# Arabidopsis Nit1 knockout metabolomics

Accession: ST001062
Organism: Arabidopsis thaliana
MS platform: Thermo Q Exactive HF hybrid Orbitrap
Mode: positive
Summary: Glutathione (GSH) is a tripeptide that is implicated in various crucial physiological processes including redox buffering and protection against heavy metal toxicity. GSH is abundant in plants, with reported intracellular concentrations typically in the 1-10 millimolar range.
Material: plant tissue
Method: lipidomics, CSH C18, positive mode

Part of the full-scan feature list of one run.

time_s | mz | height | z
364 | 810.599 | 1.8e6 | 1
364 | 366.264 | 1.5e6 | 1
364 | 596.510 | 9.6e5 | 1
364 | 281.165 | 7.8e5 | -
364 | 782.646 | 6.9e5 | 1
364 | 279.141 | 3.2e5 | -
365 | 838.639 | 3.9e6 | 1
365 | 654.604 | 2.1e6 | 1
365 | 200.074 | 7.0e5 | -
365 | 767.635 | 7.0e5 | 1
365 | 197.151 | 6.3e5 | -
365 | 887.731 | 5.8e5 | 1
365 | 998.721 | 5.1e5 | 1
365 | 210.664 | 4.7e5 | -
365 | 583.416 | 4.7e5 | 1
365 | 996.716 | 4.4e5 | 1
365 | 197.157 | 3.9e5 | -
365 | 880.629 | 3.6e5 | 1
365 | 764.531 | 3.3e5 | 1
365 | 758.570 | 3.2e5 | 1
366 | 969.650 | 1.7e6 | 1
366 | 478.390 | 6.9e5 | -
366 | 852.649 | 5.5e5 | 1
366 | 965.698 | 4.7e5 | 1
366 | 964.695 | 4.6e5 | -
366 | 131.163 | 1.5e6 | -
366 | 279.153 | 5.3e5 | -
367 | 194.121 | 3.5e5 | -
367 | 214.031 | 3.3e5 | -
367 | 805.581 | 3.2e6 | 1
367 | 814.633 | 3.0e6 | 1
367 | 800.625 | 1.6e6 | 1
367 | 300.145 | 1.1e6 | -
367 | 242.121 | 6.8e5 | -
367 | 209.081 | 6.0e5 | -
367 | 769.487 | 4.3e5 | -
367 | 907.535 | 2.8e6 | 1
367 | 891.528 | 6.1e5 | -
368 | 214.102 | 1.3e6 | -
368 | 141.001 | 4.1e6 | 1
368 | 214.147 | 3.9e5 | -
368 | 214.071 | 3.5e5 | -
368 | 536.577 | 3.5e5 | -
369 | 908.238 | 1.1e6 | 1
370 | 835.533 | 3.6e5 | -
371 | 953.602 | 6.4e5 | -
371 | 893.063 | 6.1e5 | -
371 | 878.521 | 6.0e5 | 1
371 | 304.207 | 4.1e5 | -
371 | 223.639 | 3.0e6 | 2
371 | 994.665 | 2.3e6 | 1
371 | 720.554 | 2.2e6 | 1
371 | 1008.681 | 8.7e5 | 1
371 | 834.531 | 7.1e5 | -
371 | 223.130 | 6.1e5 | -
371 | 1088.706 | 5.8e5 | 1
371 | 615.247 | 5.1e5 | 1
371 | 938.539 | 4.7e5 | -
372 | 980.648 | 3.6e6 | 1
372 | 894.058 | 7.8e5 | 1
372 | 937.531 | 4.5e5 | -
373 | 684.204 | 1.2e6 | 1
373 | 751.552 | 5.5e5 | -
374 | 522.598 | 2.2e6 | 1
374 | 838.658 | 9.7e5 | 1
374 | 568.428 | 7.4e5 | 1
374 | 938.707 | 4.0e5 | -
375 | 844.608 | 1.9e6 | 1
375 | 746.571 | 9.9e5 | 1
375 | 870.622 | 8.8e5 | 1
375 | 782.645 | 4.1e5 | -
375 | 584.526 | 3.7e5 | -
375 | 214.102 | 1.1e6 | -
375 | 214.074 | 6.6e5 | -
375 | 551.426 | 4.8e5 | -
375 | 909.239 | 4.1e5 | -
377 | 939.549 | 3.5e6 | 1
377 | 749.624 | 2.5e6 | 1
377 | 552.433 | 1.2e6 | 1
377 | 826.678 | 8.3e5 | 1
377 | 679.619 | 8.3e5 | -
377 | 543.493 | 5.6e5 | 1
377 | 848.661 | 5.0e5 | 1
377 | 697.628 | 4.7e5 | 1
377 | 800.661 | 4.1e5 | -
377 | 812.694 | 4.0e5 | 1
377 | 910.239 | 3.7e5 | -
377 | 766.652 | 3.6e5 | 1
377 | 748.615 | 3.5e5 | -
377 | 790.621 | 9.3e5 | 1
377 | 810.602 | 8.1e5 | 1
377 | 732.666 | 3.6e5 | 1
378 | 907.535 | 3.0e6 | 1
378 | 961.531 | 5.8e5 | 1
378 | 163.133 | 1.8e6 | -
378 | 578.531 | 3.4e5 | -
379 | 789.617 | 1.5e6 | -
379 | 644.562 | 5.4e5 | 1
379 | 848.273 | 4.8e5 | -
379 | 593.515 | 2.4e6 | 1
379 | 152.632 | 1.8e6 | -
379 | 152.636 | 1.1e6 | -
379 | 263.237 | 8.6e5 | -
379 | 209.081 | 8.1e5 | -
379 | 680.621 | 7.6e5 | 1
379 | 152.883 | 7.2e5 | -
379 | 663.455 | 5.1e5 | 1
379 | 144.175 | 5.0e5 | -
379 | 849.275 | 4.6e5 | 1
379 | 152.887 | 4.2e5 | -
379 | 631.471 | 2.8e6 | 1
379 | 683.484 | 1.1e6 | 1
379 | 673.456 | 8.8e5 | 1
379 | 153.871 | 6.5e5 | -
379 | 129.102 | 5.2e5 | -
379 | 153.875 | 4.3e5 | -
380 | 532.440 | 4.5e5 | 1
380 | 652.590 | 3.5e5 | 1
380 | 889.525 | 3.4e5 | -
380 | 214.102 | 1.1e6 | -
381 | 350.255 | 7.6e5 | -
382 | 931.596 | 9.1e5 | 1
382 | 664.590 | 1.3e6 | 1
382 | 413.267 | 1.2e6 | 1
382 | 436.343 | 9.2e5 | -
382 | 551.426 | 4.4e5 | -
382 | 536.614 | 4.1e5 | 1
382 | 693.529 | 3.5e5 | -
382 | 226.952 | 3.3e5 | -
383 | 657.487 | 6.6e5 | 1
383 | 601.520 | 4.3e5 | 1
384 | 619.530 | 3.2e5 | 1
384 | 150.027 | 2.3e6 | -
384 | 856.689 | 1.3e6 | 1
384 | 214.102 | 1.2e6 | -
385 | 878.670 | 2.0e6 | 1
385 | 794.569 | 2.0e6 | 1
385 | 852.655 | 1.6e6 | 1
385 | 830.673 | 1.3e6 | 1
385 | 798.603 | 7.9e5 | 1
385 | 816.550 | 6.9e5 | 1
385 | 769.487 | 5.5e5 | 1
385 | 866.666 | 8.6e5 | 1
385 | 892.611 | 5.3e5 | -
385 | 862.627 | 3.4e5 | 1
386 | 870.623 | 2.4e6 | 1
386 | 840.649 | 1.4e6 | 1
386 | 279.153 | 6.0e5 | -
386 | 545.509 | 2.1e6 | 1
386 | 891.566 | 1.7e6 | 1
387 | 214.080 | 2.0e6 | -
387 | 214.106 | 4.5e5 | -
388 | 554.449 | 4.5e5 | 1
388 | 662.572 | 8.9e5 | 1
388 | 980.649 | 7.2e5 | 1
388 | 565.568 | 4.9e5 | 1
389 | 223.382 | 1.4e6 | 2
389 | 223.632 | 1.1e6 | -
389 | 223.389 | 8.8e5 | 2
389 | 875.571 | 7.0e5 | 1
389 | 1000.737 | 6.8e5 | 1
389 | 223.639 | 6.1e5 | -
389 | 552.515 | 4.3e5 | -
389 | 994.664 | 4.1e5 | 1
389 | 304.212 | 3.5e5 | -
389 | 820.550 | 5.4e5 | -
389 | 411.280 | 4.2e5 | -
391 | 410.779 | 8.1e5 | -
391 | 230.141 | 3.5e5 | -
391 | 214.148 | 3.3e5 | -
391 | 619.530 | 5.6e5 | 1
391 | 548.505 | 4.5e5 | -
391 | 983.513 | 3.8e5 | 1
391 | 973.485 | 3.5e5 | 1
392 | 664.590 | 7.1e5 | 1
392 | 534.525 | 4.3e5 | 1
392 | 880.628 | 3.3e5 | 1
393 | 696.593 | 6.3e5 | 1
393 | 781.582 | 6.0e5 | 1
393 | 854.665 | 6.0e5 | 1
393 | 867.544 | 4.3e5 | 1
394 | 413.267 | 1.6e6 | 1
394 | 209.081 | 6.2e5 | -
394 | 667.528 | 4.9e5 | 1
394 | 677.590 | 4.5e5 | -
394 | 782.646 | 3.9e5 | 1
394 | 701.549 | 3.2e5 | 1
394 | 679.432 | 1.1e6 | 1
395 | 150.027 | 2.3e6 | 1
395 | 447.833 | 5.7e5 | 2
395 | 216.095 | 1.0e6 | -
395 | 325.221 | 6.3e5 | 1
396 | 868.584 | 6.1e5 | 1
396 | 434.826 | 4.5e5 | 2
396 | 214.109 | 4.3e5 | -
396 | 769.488 | 3.7e5 | 1
396 | 846.600 | 1.4e6 | 1
396 | 676.586 | 1.1e6 | -
396 | 807.596 | 1.0e6 | 1
396 | 1029.702 | 7.6e5 | 1
396 | 868.644 | 3.7e5 | 1
397 | 848.660 | 2.7e6 | 1
397 | 826.678 | 1.6e6 | 1
397 | 363.269 | 1.5e6 | 1
397 | 654.604 | 1.4e6 | 1
397 | 327.305 | 6.8e5 | 1
397 | 842.565 | 4.9e5 | 1
397 | 983.260 | 4.6e5 | 1
397 | 562.536 | 1.3e6 | 1
397 | 820.585 | 1.1e6 | 1
397 | 580.546 | 7.8e5 | 1
397 | 822.644 | 5.4e5 | 1
397 | 608.578 | 5.4e5 | -
397 | 940.725 | 4.9e5 | 1
397 | 800.659 | 4.9e5 | 1
397 | 285.258 | 4.2e5 | -
397 | 551.426 | 3.2e5 | -
398 | 163.133 | 1.7e6 | -
398 | 214.102 | 1.6e6 | -
398 | 585.502 | 1.1e6 | -
398 | 214.148 | 3.8e5 | -
398 | 214.033 | 3.6e5 | -
399 | 624.557 | 9.4e5 | 1
399 | 191.071 | 6.1e5 | -
399 | 586.505 | 5.3e5 | -
399 | 629.513 | 7.9e5 | 1
399 | 226.952 | 4.7e5 | -
399 | 216.923 | 3.5e5 | -
401 | 811.673 | 7.8e5 | -
401 | 847.575 | 4.0e5 | -
401 | 812.694 | 2.7e6 | 1
401 | 788.609 | 5.5e5 | -
401 | 339.305 | 4.0e5 | -
401 | 848.580 | 3.7e5 | 1
401 | 748.615 | 3.6e5 | -
402 | 767.630 | 1.6e6 | 1
402 | 766.653 | 1.3e6 | -
402 | 480.515 | 1.2e6 | 1
402 | 982.259 | 1.1e6 | 1
402 | 805.590 | 1.1e6 | 1
402 | 191.107 | 1.1e6 | 1
402 | 407.368 | 5.2e5 | -
402 | 599.483 | 5.0e5 | 1
402 | 475.431 | 4.4e5 | 1
402 | 531.421 | 3.9e5 | -
402 | 489.374 | 3.8e5 | 1
402 | 667.546 | 3.6e5 | -
402 | 151.076 | 3.6e5 | -
402 | 1022.744 | 3.5e5 | -
402 | 205.123 | 3.4e5 | -
402 | 196.161 | 3.3e5 | -
402 | 1029.703 | 3.8e5 | 1
402 | 233.113 | 5.8e5 | -
403 | 892.686 | 2.9e6 | 1
403 | 693.565 | 4.0e5 | 1
404 | 576.536 | 3.5e6 | 1
404 | 812.619 | 2.0e6 | 1
404 | 366.264 | 1.7e6 | -
404 | 708.651 | 8.9e5 | 1
404 | 816.649 | 7.9e5 | 1
404 | 137.123 | 7.1e5 | -
404 | 575.516 | 6.8e5 | -
404 | 553.461 | 6.4e5 | 1
404 | 570.439 | 6.0e5 | 1
404 | 165.128 | 5.7e5 | -
404 | 692.599 | 5.2e5 | 1
404 | 194.121 | 3.4e5 | -
404 | 479.393 | 3.3e5 | -
404 | 419.353 | 1.9e6 | 1
404 | 531.478 | 1.2e6 | 1
404 | 279.153 | 5.6e5 | -
404 | 137.127 | 4.5e5 | -
406 | 907.596 | 2.5e6 | 1
406 | 410.778 | 4.7e5 | -
407 | 891.541 | 1.7e6 | 1
407 | 591.497 | 1.6e6 | 1
407 | 586.542 | 1.2e6 | 1
407 | 551.504 | 7.9e5 | 1
407 | 934.657 | 3.7e5 | -
408 | 214.145 | 3.5e5 | -
408 | 163.133 | 1.8e6 | -
408 | 982.260 | 4.0e5 | 1
409 | 324.217 | 3.2e6 | -
409 | 491.447 | 1.7e6 | 1
409 | 959.664 | 4.8e5 | 1
409 | 924.629 | 4.0e5 | 1
409 | 214.106 | 6.3e5 | -
409 | 214.033 | 4.8e5 | -
409 | 214.071 | 4.0e5 | -
409 | 513.428 | 3.8e5 | -
410 | 411.786 | 9.7e5 | -
410 | 577.519 | 5.1e5 | -
411 | 693.565 | 2.2e6 | 1
411 | 552.433 | 1.0e6 | -
411 | 562.557 | 9.9e5 | 1
411 | 640.589 | 9.6e5 | 1
411 | 688.610 | 9.2e5 | 1
411 | 633.487 | 7.1e5 | 1
411 | 869.684 | 6.4e5 | -
411 | 313.274 | 5.7e5 | 1
411 | 339.290 | 5.6e5 | -
411 | 894.620 | 1.2e6 | 1
412 | 749.624 | 4.6e5 | 1
412 | 191.107 | 4.2e5 | -
412 | 872.637 | 3.6e6 | 1
412 | 842.665 | 1.7e6 | 1
412 | 784.661 | 7.4e5 | 1
412 | 425.296 | 7.0e5 | -
412 | 916.603 | 6.5e5 | 1
412 | 789.617 | 6.2e5 | 1
412 | 976.738 | 6.1e5 | -
412 | 922.292 | 5.3e5 | -
412 | 923.292 | 5.1e5 | 1
412 | 1002.754 | 4.8e5 | 1
413 | 236.074 | 1.0e6 | -
414 | 664.625 | 1.9e6 | 1
414 | 638.609 | 1.1e6 | 1
414 | 660.592 | 7.0e5 | 1
414 | 998.719 | 3.4e5 | -
414 | 686.607 | 1.4e6 | 1
414 | 848.581 | 5.9e5 | 1
414 | 424.794 | 9.2e5 | -
415 | 214.074 | 6.4e5 | -
415 | 857.628 | 1.4e6 | 1
416 | 852.673 | 1.3e6 | 1
416 | 704.618 | 5.0e5 | 1
416 | 850.676 | 1.0e6 | 1
416 | 828.694 | 6.8e5 | 1
416 | 682.636 | 5.5e5 | 1
418 | 869.559 | 3.8e6 | 1
418 | 216.923 | 4.1e5 | -
418 | 887.569 | 2.0e6 | 1
418 | 891.541 | 6.9e5 | 1
418 | 822.566 | 5.8e5 | -
418 | 412.288 | 5.3e5 | -
418 | 909.553 | 5.2e5 | 1
419 | 901.549 | 1.3e6 | 1
419 | 923.531 | 3.8e5 | 1
419 | 226.952 | 5.4e5 | -
420 | 659.503 | 5.7e5 | 1
420 | 666.605 | 6.8e5 | 1
420 | 669.544 | 4.1e5 | 1
421 | 648.537 | 7.6e5 | 1
421 | 664.588 | 6.4e5 | 1
422 | 870.600 | 1.3e6 | -
422 | 236.168 | 1.9e6 | -
422 | 906.702 | 1.0e6 | 1
422 | 478.390 | 9.9e5 | -
422 | 258.098 | 7.2e5 | -
422 | 884.720 | 4.4e5 | 1
422 | 279.141 | 3.3e5 | -
423 | 156.113 | 1.1e6 | 1
423 | 209.081 | 9.2e5 | 1
423 | 436.343 | 8.7e5 | -
423 | 200.074 | 8.1e5 | -
423 | 191.071 | 7.3e5 | -
423 | 769.488 | 6.4e5 | 1
423 | 494.531 | 4.9e5 | 1
423 | 663.455 | 4.8e5 | 1
423 | 693.565 | 4.5e5 | 1
423 | 393.291 | 3.7e5 | -
423 | 371.241 | 3.6e5 | -
423 | 194.122 | 3.3e5 | -
423 | 868.681 | 1.1e6 | -
423 | 806.535 | 6.8e5 | 1
423 | 1057.732 | 3.4e5 | -
424 | 130.161 | 3.3e5 | -
425 | 880.686 | 1.9e6 | 1
425 | 844.582 | 1.2e6 | 1
425 | 858.705 | 1.1e6 | 1
425 | 869.684 | 6.5e5 | -
425 | 380.280 | 4.2e5 | -
425 | 426.304 | 3.4e5 | -
426 | 1029.716 | 4.5e5 | 1
426 | 214.071 | 4.2e5 | -
427 | 789.617 | 1.5e6 | 1
427 | 1024.760 | 9.8e5 | 1
427 | 575.505 | 3.8e5 | 1
427 | 279.146 | 3.4e5 | -
427 | 1057.279 | 3.3e5 | 1
427 | 784.661 | 2.4e6 | 1
427 | 746.610 | 8.1e5 | -
427 | 749.623 | 7.1e5 | 1
427 | 411.787 | 5.9e5 | 2
428 | 798.641 | 9.1e5 | 1
428 | 803.598 | 8.1e5 | 1
428 | 302.145 | 1.3e6 | 1
429 | 226.952 | 5.2e5 | -
429 | 216.923 | 4.6e5 | -
429 | 279.153 | 5.8e5 | -
430 | 171.149 | 4.7e5 | -
431 | 845.628 | 2.4e6 | 1
431 | 413.267 | 2.0e6 | 1
431 | 281.165 | 8.0e5 | -
432 | 470.436 | 2.5e6 | 1
432 | 818.227 | 7.6e5 | 1
432 | 688.623 | 5.4e5 | 1
432 | 214.106 | 5.2e5 | -
432 | 317.115 | 4.4e5 | -
432 | 276.199 | 3.7e5 | -
